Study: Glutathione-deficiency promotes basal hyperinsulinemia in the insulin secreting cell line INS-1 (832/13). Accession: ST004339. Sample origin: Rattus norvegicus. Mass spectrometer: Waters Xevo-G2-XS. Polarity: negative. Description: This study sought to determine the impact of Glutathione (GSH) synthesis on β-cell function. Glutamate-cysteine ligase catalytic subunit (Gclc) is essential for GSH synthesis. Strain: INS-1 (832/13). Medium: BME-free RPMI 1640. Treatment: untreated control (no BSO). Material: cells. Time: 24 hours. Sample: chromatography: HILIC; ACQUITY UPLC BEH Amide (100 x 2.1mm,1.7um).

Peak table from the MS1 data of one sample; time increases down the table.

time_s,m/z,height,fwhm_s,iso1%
493,987.866,8.3e3,2,-
493,987.984,8.2e3,3,-
493,985.696,7.8e3,3,-
493,1196.701,7.6e3,2,-
493,1058.801,7.4e3,2,-
493,996.104,7.4e3,2,-
493,987.573,6.7e3,2,-
493,1122.384,6.3e3,3,86
493,986.100,6.1e3,2,-
493,1117.517,5.6e3,3,-
493,991.281,5.5e3,3,-
493,1118.319,5.7e4,3,-
493,1048.677,2.1e4,3,-
493,882.671,1.4e4,3,-
493,1129.126,1.4e4,2,-
493,1120.714,1.2e4,3,-
493,987.040,8.3e3,3,-
493,1129.527,7.0e3,2,-
493,1130.654,5.4e3,3,-
493,988.100,5.3e3,2,-
495,1128.322,7.8e3,3,-
495,929.301,5.1e3,3,39
496,320.062,6.6e3,11,29
496,606.073,7.1e3,10,23
496,236.904,5.8e3,8,-
497,610.113,6.0e3,10,-
498,425.080,2.5e4,24,-
498,302.054,1.2e4,22,-
498,192.022,1.7e4,29,24
498,477.188,8.1e3,31,25
499,248.973,6.1e3,26,-
499,294.082,7.7e4,53,-
499,111.008,5.1e4,30,-
499,280.101,5.6e3,4,-
501,174.949,2.5e4,83,-
501,234.914,3.9e4,28,-
501,294.879,1.2e4,19,-
501,280.105,6.3e3,9,-
501,252.924,5.2e3,22,16
502,387.046,1.3e4,26,22
502,132.029,8.2e3,64,-
502,312.890,7.8e3,25,-
505,134.865,1.3e4,3,-
505,132.866,1.2e4,4,-
506,280.101,6.0e3,5,-
507,343.994,1.1e4,17,-
510,256.903,5.3e3,31,-
510,280.101,6.3e3,3,-
512,307.114,1.0e4,3,-
514,295.085,8.4e3,78,-
514,294.883,7.4e3,4,-
514,280.101,7.6e3,2,-
515,280.105,7.4e3,9,-
517,294.879,6.9e3,5,16
518,237.090,4.6e4,79,-
519,308.099,2.2e4,78,-
521,294.879,5.3e3,3,-
521,248.970,5.3e3,2,-
522,280.105,8.5e3,10,-
524,307.151,1.2e4,15,-
524,469.202,6.1e3,58,-
526,256.962,6.5e3,4,-
529,683.268,8.0e3,6,-
529,255.235,8.5e3,3,-
531,307.114,1.0e4,44,-
532,233.926,5.2e3,4,-
534,286.910,5.5e3,2,-
534,233.923,5.2e3,2,-
536,233.926,5.9e3,2,-
537,274.879,5.8e3,6,27
539,286.910,5.6e3,2,-
540,265.149,5.1e3,6,-
541,233.923,6.7e3,6,-
542,286.914,6.1e3,3,-
543,233.926,6.5e3,2,-
543,234.917,2.2e4,3,-
544,286.914,6.3e3,3,-
545,274.879,6.8e3,2,-
547,274.883,7.2e3,3,-
548,248.973,6.6e3,37,-
549,177.902,6.0e3,68,-
550,208.934,8.6e3,36,-
551,234.914,2.0e4,3,-
553,265.146,5.2e3,11,-
553,256.958,1.1e4,2,-
554,280.101,6.3e3,4,-
555,274.883,8.6e3,3,-
556,280.105,6.9e3,2,-
556,233.926,8.4e3,3,-
556,294.884,8.3e3,61,-
558,280.101,6.3e3,3,-
559,286.914,7.5e3,3,-
560,234.917,2.1e4,14,-
560,265.149,5.2e3,3,-
560,194.906,1.8e4,60,-
561,233.923,8.9e3,24,-
561,280.105,6.0e3,3,-
564,286.910,7.3e3,3,-
564,255.232,9.7e3,79,-
564,214.913,6.5e3,41,-
565,274.879,9.3e3,9,-
565,280.105,6.2e3,3,-
565,265.149,5.1e3,5,-
571,286.910,8.2e3,3,-
571,173.956,1.7e4,55,-
572,234.917,2.1e4,14,-
572,196.993,4.1e4,61,13
573,256.962,1.4e4,28,-
573,232.925,7.9e4,46,-
573,292.891,3.2e4,40,-
573,370.868,7.9e3,36,27
573,154.946,7.2e4,60,-
573,274.879,1.1e4,5,-
573,155.946,6.5e3,58,-
574,310.901,7.1e3,38,-
574,293.890,6.4e3,35,-
574,336.898,6.0e3,49,-
574,233.923,9.7e3,11,-
574,221.031,5.7e3,41,-
577,286.914,8.4e3,2,-
578,208.934,1.1e4,35,-
582,293.179,3.1e4,10,-
582,297.152,1.5e4,15,-
582,382.233,7.0e3,12,-
582,265.149,1.1e4,3,-
582,421.226,8.8e3,12,26
582,469.284,2.6e4,10,-
582,338.208,5.5e3,10,-
583,513.309,1.5e4,10,29
583,325.512,8.5e3,5,9
583,307.194,7.2e3,9,19
583,183.011,5.8e3,12,-
583,381.232,4.0e4,10,-
583,425.258,3.8e4,10,19
583,337.204,3.4e4,9,-
583,265.146,1.1e4,20,-
583,470.287,6.3e3,10,-
583,417.210,5.3e3,9,-
583,557.335,7.5e3,12,-
584,321.210,5.2e3,11,22
585,255.395,7.0e3,8,-
585,296.267,5.5e3,20,-
585,281.247,4.9e4,9,18
586,269.249,8.9e3,8,-
587,269.246,8.3e3,5,-
588,295.263,2.8e4,21,-
593,248.973,5.8e4,40,-
597,281.250,2.5e4,2,-
599,269.246,5.3e3,2,-
600,212.223,3.4e4,37,-
600,212.339,1.0e4,16,-
603,166.982,5.4e3,9,-
604,95.978,1.7e4,34,-
604,96.976,1.4e4,25,-
605,221.031,2.2e4,15,-
605,174.954,1.0e4,16,-
605,78.959,8.2e3,26,-
605,173.956,1.1e4,19,-
605,77.969,7.2e3,26,-
605,178.982,2.5e4,23,13
605,256.962,1.6e4,20,-
606,214.913,5.7e3,28,-
606,269.249,5.3e3,8,-
607,92.963,8.7e3,40,-
607,232.925,2.5e4,22,-
608,242.101,5.8e3,17,-
612,282.251,5.8e3,23,-
612,269.249,7.8e3,2,-
613,281.247,3.2e4,29,-
614,254.983,6.2e3,47,-
616,269.249,7.4e3,13,-
616,284.267,2.0e4,90,-
619,426.021,6.4e3,22,-
619,238.094,7.4e3,3,-
620,135.944,8.2e3,74,-
624,238.094,7.0e3,7,-
629,238.091,5.9e3,2,-
630,281.247,2.1e4,3,-
630,269.249,5.3e3,9,-
631,256.962,8.3e3,20,-
632,281.250,2.2e4,2,-
640,221.028,7.4e3,4,-
640,269.249,5.5e3,2,-
641,265.146,1.1e4,43,-
644,269.246,5.9e3,3,-
649,221.028,7.3e3,2,19
650,265.146,1.1e4,3,-
651,232.922,1.1e4,3,-
652,269.249,6.1e3,8,24
652,265.146,1.2e4,7,-
652,221.028,6.2e3,4,21
653,281.247,2.8e4,25,-
653,221.031,5.9e3,6,-
653,269.246,5.9e3,4,-
656,269.246,5.4e3,3,-
659,265.149,1.2e4,3,-
660,221.031,5.8e3,13,-
661,269.249,5.6e3,9,-
661,282.251,5.2e3,15,-
662,281.250,2.6e4,3,-
663,265.149,1.1e4,2,-
669,232.922,1.3e4,3,-
670,269.249,5.9e3,6,-
674,281.247,2.7e4,20,-
676,269.249,6.0e3,12,19
676,282.251,5.2e3,12,-
679,221.031,5.5e3,11,-
680,265.146,1.2e4,10,-
692,269.249,5.8e3,16,-
694,265.146,1.3e4,13,-
694,221.031,5.3e3,12,-
695,281.247,2.7e4,28,-
701,281.250,2.9e4,6,-
701,265.146,1.2e4,19,-
703,221.028,5.5e3,17,-
703,265.149,1.2e4,4,-
709,221.031,5.3e3,6,-
716,323.219,7.1e3,48,-
716,221.031,5.6e3,2,-
719,282.254,5.2e3,5,-
